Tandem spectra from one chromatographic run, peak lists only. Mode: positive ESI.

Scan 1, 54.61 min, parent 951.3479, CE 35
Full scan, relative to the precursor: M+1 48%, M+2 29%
271.1758/24 | 290.3553/4 | 344.0854/4 | 376.8103/4 | 397.7273/5 | 416.0240/5 | 519.1692/38 | 520.1619/32 | 568.1579/6 | 618.8784/6 | 642.3027/7 | 685.5994/15 | 704.1932/7 | 761.7887/5 | 790.6801/9 | 805.4499/8 | 893.2929/6 | 902.6417/5 | 916.2890/19 | 924.7253/5 | 928.1452/11 | 934.1967/100

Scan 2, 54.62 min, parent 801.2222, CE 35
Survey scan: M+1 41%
257.1972/1 | 258.0216/2 | 268.0718/1 | 286.0327/8 | 287.1418/4 | 301.1110/100 | 302.1954/63 | 445.2501/1 | 464.1376/1 | 640.2714/1 | 766.2993/2 | 783.4608/2 | 784.2101/9

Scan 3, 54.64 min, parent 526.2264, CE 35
165.0374/7 | 271.0455/32 | 290.9523/6 | 308.3796/7 | 308.9804/100 | 313.1890/6 | 327.3654/4 | 344.7512/30 | 358.1595/8 | 379.8843/4 | 410.7992/4 | 422.7204/4 | 436.1266/4 | 439.9404/5 | 474.9587/4 | 482.1212/22 | 482.8035/8 | 491.3145/5 | 498.3162/6 | 508.4548/52 | 509.2797/7 | 516.2278/7

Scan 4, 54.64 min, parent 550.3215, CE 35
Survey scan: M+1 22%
203.1955/7 | 235.0255/3 | 301.0722/46 | 302.1401/100 | 335.1436/8 | 386.0872/3 | 411.9292/6 | 446.2464/3 | 464.0056/20 | 469.4770/6 | 477.9675/4 | 497.0225/15 | 506.2066/7 | 512.4832/3 | 514.6581/15 | 515.5764/4 | 523.2954/5 | 531.4118/6 | 532.3870/23 | 533.3137/6 | 534.1974/5 | 541.2088/9

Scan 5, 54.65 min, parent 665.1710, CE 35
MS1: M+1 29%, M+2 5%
242.0887/3 | 270.1759/3 | 285.1237/100 | 327.0959/1 | 345.2414/2 | 417.1300/1 | 447.1354/5 | 489.0316/4 | 515.1845/1 | 533.1209/49 | 579.1981/8 | 621.2449/3 | 646.2663/1 | 647.1708/3

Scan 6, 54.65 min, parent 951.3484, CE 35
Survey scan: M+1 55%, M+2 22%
271.1020/8 | 288.0284/3 | 519.1699/21 | 520.2046/27 | 553.3990/3 | 582.4380/4 | 596.1675/5 | 625.4089/6 | 627.7945/10 | 643.0805/4 | 685.3776/6 | 686.3652/10 | 754.4271/3 | 800.5803/9 | 859.5137/6 | 877.8129/11 | 890.1644/3 | 890.8409/13 | 908.5429/5 | 916.4291/4 | 934.1105/100 | 934.7456/14

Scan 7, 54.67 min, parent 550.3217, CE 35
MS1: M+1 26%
203.2239/8 | 301.1170/48 | 302.1926/100 | 335.1925/11 | 361.3649/3 | 368.2547/3 | 382.4728/2 | 403.2040/4 | 409.1929/3 | 417.0388/3 | 464.2538/12 | 467.7843/2 | 473.2941/4 | 497.0849/17 | 506.0577/6 | 514.1892/10 | 515.0764/5 | 528.8671/7 | 531.2951/4 | 532.1704/23 | 533.2210/5 | 541.5883/3

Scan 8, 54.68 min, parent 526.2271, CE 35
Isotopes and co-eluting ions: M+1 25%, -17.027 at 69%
165.1175/7 | 271.0344/17 | 291.0628/11 | 309.2268/100 | 326.9673/8 | 361.8925/6 | 401.9647/3 | 402.9340/4 | 454.3118/3 | 464.1829/3 | 466.3369/4 | 476.3065/3 | 477.2894/3 | 482.1063/4 | 482.9052/7 | 490.3960/3 | 491.2396/19 | 492.3997/4 | 504.2056/3 | 507.4023/4 | 508.2272/28 | 509.1473/10

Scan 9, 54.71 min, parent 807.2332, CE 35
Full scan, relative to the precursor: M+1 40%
271.0857/100 | 313.2479/2 | 367.1008/2 | 433.0865/4 | 475.1353/1 | 501.1680/2 | 519.0835/94 | 520.0604/2 | 521.1334/1 | 541.2800/3 | 559.1906/16 | 721.2275/1 | 789.0599/4

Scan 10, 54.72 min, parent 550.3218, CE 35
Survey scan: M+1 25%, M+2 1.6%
203.0282/18 | 295.2008/5 | 301.1602/63 | 302.0809/100 | 335.0647/9 | 352.9042/6 | 383.2204/4 | 387.2292/5 | 398.2390/7 | 461.8293/4 | 464.0459/21 | 468.7956/7 | 496.9727/16 | 505.4229/5 | 506.3316/10 | 513.1631/5 | 514.4200/28 | 515.3134/8 | 518.1758/4 | 531.2971/9 | 532.1314/23 | 540.5952/8

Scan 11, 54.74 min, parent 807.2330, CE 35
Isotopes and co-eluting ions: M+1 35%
271.0879/100 | 313.1703/2 | 367.1041/2 | 433.0331/3 | 475.0854/1 | 501.1639/2 | 519.0639/86 | 520.0534/1 | 541.2738/2 | 559.2244/16 | 561.1302/1 | 788.9824/3

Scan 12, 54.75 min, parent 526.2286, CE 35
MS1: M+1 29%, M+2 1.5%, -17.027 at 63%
164.9655/12 | 271.1087/10 | 290.8424/4 | 303.1191/1 | 303.9476/2 | 309.0895/100 | 344.7088/47 | 361.3539/2 | 362.1014/5 | 380.1061/16 | 391.2163/2 | 426.3575/2 | 482.2159/5 | 485.0810/2 | 488.1635/1 | 490.7579/5 | 496.1976/1 | 498.0336/1 | 507.8492/5 | 515.4086/2

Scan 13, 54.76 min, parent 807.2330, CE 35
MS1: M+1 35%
271.0504/100 | 272.1495/58 | 313.1760/2 | 314.2881/2 | 349.1281/1 | 350.0963/1 | 368.2799/2 | 433.0331/2 | 434.2010/2 | 500.9875/2 | 519.0416/62 | 520.1662/100 | 521.3364/1 | 541.1631/2 | 542.2360/5 | 559.3104/12 | 560.2188/24 | 597.3234/2 | 721.2270/1 | 722.1229/2 | 789.4730/3 | 790.2082/3

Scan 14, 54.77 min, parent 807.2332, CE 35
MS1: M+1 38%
271.0562/100 | 313.2124/2 | 367.1580/1 | 433.1456/3 | 519.0626/83 | 520.1058/3 | 541.3155/3 | 559.2047/14 | 721.0850/1 | 789.2374/2

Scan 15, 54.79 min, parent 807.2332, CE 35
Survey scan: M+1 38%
271.0015/100 | 272.0649/61 | 313.1569/1 | 314.2520/1 | 366.9904/1 | 368.2225/2 | 433.1984/3 | 434.2268/2 | 475.0919/1 | 501.2320/1 | 519.0671/60 | 520.0457/76 | 541.2390/1 | 542.2030/2 | 559.2499/9 | 560.2245/16 | 562.0751/1 | 790.1336/4

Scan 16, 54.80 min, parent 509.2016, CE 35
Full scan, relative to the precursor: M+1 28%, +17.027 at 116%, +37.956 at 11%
147.1309/12 | 207.0157/27 | 213.0177/12 | 223.0277/22 | 230.2897/17 | 235.0795/34 | 256.2271/26 | 291.0742/15 | 301.0651/20 | 325.2320/25 | 345.2291/14 | 377.3671/16 | 411.4803/29 | 421.2675/31 | 428.3813/27 | 435.4643/21 | 451.4741/34 | 462.4108/15 | 463.3225/23 | 465.5015/16 | 482.4581/20 | 491.3626/100

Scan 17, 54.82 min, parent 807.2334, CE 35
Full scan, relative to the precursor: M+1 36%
270.9986/100 | 272.0783/75 | 313.0503/4 | 350.1624/1 | 367.2046/3 | 368.3102/1 | 433.1912/2 | 434.1246/2 | 476.2429/2 | 488.5613/1 | 501.2335/1 | 502.0670/2 | 519.0941/56 | 520.1625/100 | 524.5422/1 | 541.5526/2 | 542.1933/3 | 559.2439/9 | 560.2857/22 | 561.2557/2 | 764.3394/1 | 790.0080/6

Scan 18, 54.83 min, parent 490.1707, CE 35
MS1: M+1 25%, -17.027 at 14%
231.2502/11 | 298.9376/17 | 309.2197/32 | 325.7675/20 | 328.3259/11 | 341.2236/28 | 361.2768/15 | 367.3519/45 | 386.3951/11 | 396.7124/38 | 419.4240/13 | 434.1710/12 | 453.1971/17 | 454.4501/11 | 455.3321/18 | 457.1148/11 | 460.3467/18 | 465.1493/27 | 472.4212/82 | 473.2418/100 | 481.7299/15 | 485.8663/13

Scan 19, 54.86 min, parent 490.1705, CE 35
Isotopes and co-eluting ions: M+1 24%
227.1496/5 | 282.0556/21 | 294.2672/5 | 316.2929/5 | 323.3040/7 | 327.2238/6 | 328.1046/20 | 340.0033/9 | 341.1357/15 | 345.2487/10 | 358.0143/13 | 370.1191/10 | 397.2213/6 | 406.0944/17 | 431.4099/11 | 447.6505/13 | 454.4085/22 | 455.1628/12 | 472.3810/69 | 473.1949/100 | 474.5157/5 | 482.1719/11

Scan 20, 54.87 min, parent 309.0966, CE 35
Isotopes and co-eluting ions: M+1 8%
96.9630/2 | 108.9759/3 | 137.0635/7 | 146.9600/100 | 165.0055/27 | 217.2228/1 | 273.1303/2 | 291.0612/26

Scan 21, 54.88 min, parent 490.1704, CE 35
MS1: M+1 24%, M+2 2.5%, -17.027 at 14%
177.2136/10 | 216.1620/9 | 228.0875/10 | 299.3413/13 | 309.1339/93 | 325.2476/12 | 342.3874/12 | 347.8934/22 | 353.3449/24 | 358.4043/23 | 409.4764/31 | 429.0329/14 | 440.8994/15 | 443.7996/13 | 446.3119/11 | 455.2301/19 | 456.1502/43 | 461.7972/19 | 463.0641/21 | 471.5159/35 | 472.6994/83 | 473.3694/100

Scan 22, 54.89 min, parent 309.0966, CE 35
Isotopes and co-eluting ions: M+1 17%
96.8798/1 | 109.0100/2 | 118.9702/1 | 137.0030/3 | 146.9493/100 | 164.9736/13 | 273.2244/1 | 291.1972/18

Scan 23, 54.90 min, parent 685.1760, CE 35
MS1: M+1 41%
207.0216/53 | 271.0120/100 | 301.0333/1 | 302.1317/3 | 317.0807/90 | 351.0436/4 | 359.1788/12 | 369.0173/54 | 383.1703/1 | 413.2639/2 | 425.0486/4 | 428.8961/2 | 433.0338/12 | 461.1758/3 | 479.1982/6 | 523.1611/4 | 551.9654/2 | 641.4044/1 | 649.3364/2 | 653.2274/2 | 666.2182/4 | 667.2111/11

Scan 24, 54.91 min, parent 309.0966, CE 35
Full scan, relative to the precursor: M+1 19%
96.9662/1 | 137.1089/2 | 146.9511/100 | 165.0515/10 | 291.0751/16

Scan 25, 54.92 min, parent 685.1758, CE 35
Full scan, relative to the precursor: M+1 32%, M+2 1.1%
206.9691/68 | 271.0991/100 | 285.0225/2 | 291.0847/1 | 302.1918/4 | 303.1671/2 | 317.1676/91 | 333.2156/2 | 351.0621/4 | 359.2199/13 | 369.0378/65 | 424.9903/4 | 433.0551/14 | 443.2770/2 | 461.2509/2 | 479.1249/4 | 523.1751/3 | 547.1519/1 | 641.3499/2 | 649.2745/2 | 666.3968/2 | 667.2298/13

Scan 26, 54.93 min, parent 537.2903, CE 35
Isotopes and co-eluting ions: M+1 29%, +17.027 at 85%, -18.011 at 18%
198.1378/18 | 240.2962/16 | 240.9930/11 | 271.0094/46 | 289.1508/43 | 308.2102/21 | 321.8400/14 | 372.7432/24 | 400.1329/15 | 436.0617/13 | 439.4001/14 | 441.0769/33 | 452.0574/13 | 474.3451/11 | 479.3593/18 | 493.4055/46 | 500.8643/49 | 506.3762/21 | 519.1963/100 | 520.0876/17 | 521.2663/60 | 528.3145/33

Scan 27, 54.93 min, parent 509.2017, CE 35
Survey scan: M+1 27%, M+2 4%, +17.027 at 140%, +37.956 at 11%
173.0004/15 | 213.2569/20 | 222.1125/26 | 261.2345/25 | 271.0372/16 | 351.8195/22 | 389.2059/22 | 393.1799/15 | 406.0941/26 | 429.2537/20 | 437.4385/21 | 438.8825/17 | 440.7087/23 | 449.3911/39 | 464.8847/32 | 466.3924/20 | 473.3689/19 | 485.0839/23 | 490.1944/41 | 491.1547/100 | 492.4568/15 | 494.9498/16

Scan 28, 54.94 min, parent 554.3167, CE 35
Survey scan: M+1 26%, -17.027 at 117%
164.9399/2 | 217.0182/2 | 253.2535/6 | 270.9347/13 | 289.0807/21 | 308.6925/3 | 309.3325/3 | 422.1133/3 | 467.0901/6 | 494.6004/4 | 500.9102/10 | 502.1301/5 | 507.9650/3 | 519.0680/100 | 525.5528/3 | 526.2514/3 | 529.6921/2 | 534.4628/3 | 536.3604/21 | 537.0352/27 | 540.0872/6 | 544.7008/2

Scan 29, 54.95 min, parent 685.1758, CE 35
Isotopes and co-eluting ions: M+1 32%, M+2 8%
207.0473/55 | 271.1507/100 | 302.1441/2 | 317.1406/87 | 332.9325/2 | 341.1510/2 | 351.1488/6 | 359.2036/12 | 369.0461/64 | 383.2216/2 | 412.9503/1 | 425.2028/4 | 429.4387/1 | 433.0718/14 | 461.1453/1 | 479.1627/3 | 522.8520/5 | 565.1592/1 | 641.2933/1 | 649.0969/1 | 666.1701/2 | 667.1276/7

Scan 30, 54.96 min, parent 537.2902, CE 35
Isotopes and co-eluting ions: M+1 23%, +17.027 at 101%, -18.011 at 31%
241.0703/16 | 288.2332/20 | 289.0448/28 | 297.2099/12 | 299.1787/16 | 310.2148/13 | 333.2107/12 | 339.6888/38 | 359.1589/12 | 361.4004/31 | 383.4373/32 | 395.7151/18 | 403.0333/21 | 450.2417/20 | 451.1943/32 | 479.3255/22 | 493.5494/23 | 501.0156/90 | 507.6760/38 | 518.6276/39 | 519.2418/100 | 520.2950/16

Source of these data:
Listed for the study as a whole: Petroselinum crispum, blank sample
Instrument: LTQ-FT (Thermo Fisher Scientific)
This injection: treatment: greenhouse grown, 34S labeled; tissue: shoot; cultivar: Paramount; organism: Petroselinum crispum
Study: LC-MS analysis of parsley
